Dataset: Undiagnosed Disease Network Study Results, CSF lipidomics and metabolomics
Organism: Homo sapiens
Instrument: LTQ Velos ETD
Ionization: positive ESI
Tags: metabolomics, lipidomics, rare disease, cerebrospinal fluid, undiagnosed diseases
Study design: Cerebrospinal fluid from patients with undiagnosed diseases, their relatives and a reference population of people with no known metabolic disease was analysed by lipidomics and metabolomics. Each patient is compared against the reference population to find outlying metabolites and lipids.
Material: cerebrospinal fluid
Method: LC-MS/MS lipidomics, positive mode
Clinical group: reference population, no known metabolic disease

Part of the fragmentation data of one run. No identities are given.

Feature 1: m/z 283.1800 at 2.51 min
89.060 58
133.069 100
177.096 99
195.151 17
221.217 13
239.111 13
265.143 13

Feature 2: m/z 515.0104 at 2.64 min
104.993 31
186.996 100
269.000 50

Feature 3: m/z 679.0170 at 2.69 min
104.993 11
186.996 46
269.000 100

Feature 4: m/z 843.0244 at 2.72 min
515.003 13
597.011 4
679.037 100
760.260 5
761.058 35

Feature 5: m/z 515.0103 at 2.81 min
104.993 33
186.996 100
269.000 48

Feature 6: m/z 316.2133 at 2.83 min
102.086 93
123.104 16
128.118 2
176.105 7
184.165 13
216.108 59
255.244 6
260.149 4
316.216 100

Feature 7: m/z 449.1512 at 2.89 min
260.994 6
337.026 54
393.089 100
449.150 11

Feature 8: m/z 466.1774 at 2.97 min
128.954 6
337.025 21
393.088 100
449.151 9

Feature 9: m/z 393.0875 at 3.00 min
156.139 23
163.016 5
175.016 2
184.170 2
239.048 3
337.025 100
393.088 93

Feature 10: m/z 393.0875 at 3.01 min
156.144 14
184.132 3
337.045 100
337.735 2
375.194 3

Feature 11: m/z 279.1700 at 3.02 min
134.118 2
146.064 100
156.139 3
174.150 44

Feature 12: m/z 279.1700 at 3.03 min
146.056 100
174.184 28
205.096 4
261.194 4
279.173 18

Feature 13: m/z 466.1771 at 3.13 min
447.285 2
448.437 13
449.167 100
457.238 2

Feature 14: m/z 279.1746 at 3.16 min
146.056 100
174.143 35
205.118 6
261.173 4

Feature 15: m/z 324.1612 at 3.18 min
208.172 2
260.211 3
263.142 11
290.281 3
291.149 100
292.184 10
294.144 10
296.330 3
305.382 5
306.296 7
307.257 2

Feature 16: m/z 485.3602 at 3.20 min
102.093 15
128.052 3
184.179 100
302.163 82
302.873 3
345.276 2
385.285 22
424.377 8
429.056 4
467.242 6

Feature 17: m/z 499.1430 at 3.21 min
189.032 22
198.993 18
213.009 6
245.095 31
387.018 31
443.081 100
499.143 10

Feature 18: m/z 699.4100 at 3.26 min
202.088 18
216.068 28
284.204 92
298.172 94
311.220 5
367.310 4
402.185 25
416.241 12
459.264 4
485.409 70
499.316 100
511.225 5
525.346 7
559.284 4
567.498 21
569.374 9
579.389 4
581.430 24
599.435 56
600.505 5
611.375 5
613.027 5
615.238 5
617.321 4
623.472 6
639.475 11
640.369 9
641.393 8
655.200 4
656.064 4
660.845 4
663.237 4
667.439 7
681.339 17
682.388 8
690.574 5

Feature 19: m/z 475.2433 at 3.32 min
374.269 58
415.293 41
417.190 41
419.231 55
457.252 100
458.238 44

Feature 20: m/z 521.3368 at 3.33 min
102.091 3
123.081 2
133.087 11
134.090 3
383.869 2
427.141 4
463.177 17
485.360 100
491.235 2

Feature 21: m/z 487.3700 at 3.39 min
102.092 82
103.095 19
123.117 7
128.108 5
184.170 47
185.174 33
302.198 26
303.201 35
346.244 4
385.271 5
386.275 17
425.311 7
487.366 100

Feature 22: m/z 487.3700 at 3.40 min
128.153 5
129.150 3
185.190 100
186.185 5
302.218 68
303.188 94
304.166 8
346.241 4
385.332 18
386.291 48
387.270 6
425.308 12
468.364 3

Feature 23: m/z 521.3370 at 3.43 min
463.291 3
485.353 100
485.960 5
503.392 2
504.289 8

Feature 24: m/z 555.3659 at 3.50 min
166.176 4
216.094 16
298.149 82
298.814 2
341.231 24
367.292 2
416.203 3
423.301 100
423.940 3
537.304 3

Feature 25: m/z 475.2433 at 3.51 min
216.204 15
260.241 20
374.386 100
375.293 36
401.329 11
415.230 22
417.329 20
418.293 22
419.252 38
457.289 47
458.397 24

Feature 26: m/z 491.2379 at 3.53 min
181.060 2
260.994 2
337.025 4
393.089 23
417.165 3
434.165 1
435.176 13
449.151 12
458.241 1
463.243 1
491.239 100

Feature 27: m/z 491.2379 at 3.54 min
353.256 30
393.093 19
417.180 7
431.005 4
433.244 8
435.145 49
448.514 8
449.188 100
458.312 2
472.478 3
473.310 15
474.244 8

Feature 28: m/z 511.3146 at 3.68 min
163.174 12
209.131 13
237.061 16
251.298 15
267.155 16
281.201 15
293.327 17
295.220 11
309.336 17
321.026 12
339.265 15
353.115 11
365.269 12
373.166 15
381.185 15
391.200 11
396.047 12
407.148 13
411.297 15
423.393 31
433.140 19
435.376 18
437.086 32
450.271 12
451.231 97
452.275 10
453.328 57
455.391 11
465.329 36
466.298 74
467.214 15
469.318 51
475.358 57
481.219 16
493.319 100
494.179 12

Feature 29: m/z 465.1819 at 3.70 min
331.173 4
377.120 3
387.206 62
408.311 3
409.145 40
433.186 100

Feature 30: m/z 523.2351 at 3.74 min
265.148 2
295.316 2
307.060 3
319.222 2
335.164 3
343.245 3
365.222 3
373.752 2
390.832 3
393.370 3
407.216 3
435.175 5
443.714 6
449.300 4
451.233 4
455.299 2
458.852 11
461.519 3
463.198 26
465.146 100
466.142 2
467.205 4
470.471 3
479.187 6
481.169 2
485.418 4
487.235 5
488.254 3
491.250 4
493.178 2
504.350 7
505.236 28
506.246 22
514.117 9
514.886 12
517.153 5

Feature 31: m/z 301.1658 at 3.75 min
121.026 2
127.057 2
137.182 3
153.184 2
159.120 2
161.178 2
173.171 4
175.167 4
177.169 3
181.021 2
185.149 3
191.156 4
197.120 3
209.235 5
213.193 9
215.248 3
217.175 5
225.147 4
227.245 10
229.136 3
231.270 10
237.262 3
241.273 20
243.289 4
245.281 8
255.258 20
256.158 2
257.184 3
259.093 33
265.310 7
269.232 3
271.274 3
273.242 16
283.193 100
284.204 11

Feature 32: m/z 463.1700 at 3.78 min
275.009 15
351.041 20
407.104 100
463.169 45

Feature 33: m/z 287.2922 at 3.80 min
104.055 10
128.087 12
147.099 100
177.059 4
201.152 10
202.109 11
213.195 4
227.162 7
229.195 5
231.180 5
241.280 5
245.207 6
259.251 7
269.129 39
270.250 3

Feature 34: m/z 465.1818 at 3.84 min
331.177 4
377.088 2
387.210 63
408.279 3
409.145 34
433.194 100

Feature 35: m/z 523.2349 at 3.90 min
279.184 4
331.170 3
365.340 3
435.255 5
443.442 6
458.788 4
461.413 3
462.254 2
463.181 30
464.323 6
465.195 100
470.944 3
481.276 5
487.371 5
491.147 3
504.736 7
505.552 22
506.221 18
514.969 10

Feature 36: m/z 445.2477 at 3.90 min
253.219 2
313.115 3
357.244 4
363.217 3
369.305 2
385.218 3
387.216 3
399.282 3
401.398 4
409.209 2
410.295 2
427.253 76
428.320 100
429.247 26

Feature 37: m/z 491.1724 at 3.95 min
393.116 18
435.126 28
449.147 100
449.789 3
473.346 3
474.195 3

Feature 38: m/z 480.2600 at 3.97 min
115.893 2
133.087 4
180.043 8
194.059 4
195.043 14
212.145 3
289.888 2
313.121 13
369.185 32
378.261 3
407.104 50
412.465 3
419.803 3
424.131 61
461.233 3
463.167 100
475.266 3
480.260 6

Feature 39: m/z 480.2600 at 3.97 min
400.259 21
424.086 17
425.174 3
463.129 100
464.067 7
471.245 4
471.961 22

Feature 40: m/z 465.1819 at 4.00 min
331.140 3
377.102 2
387.212 62
408.325 3
409.153 38
433.203 100
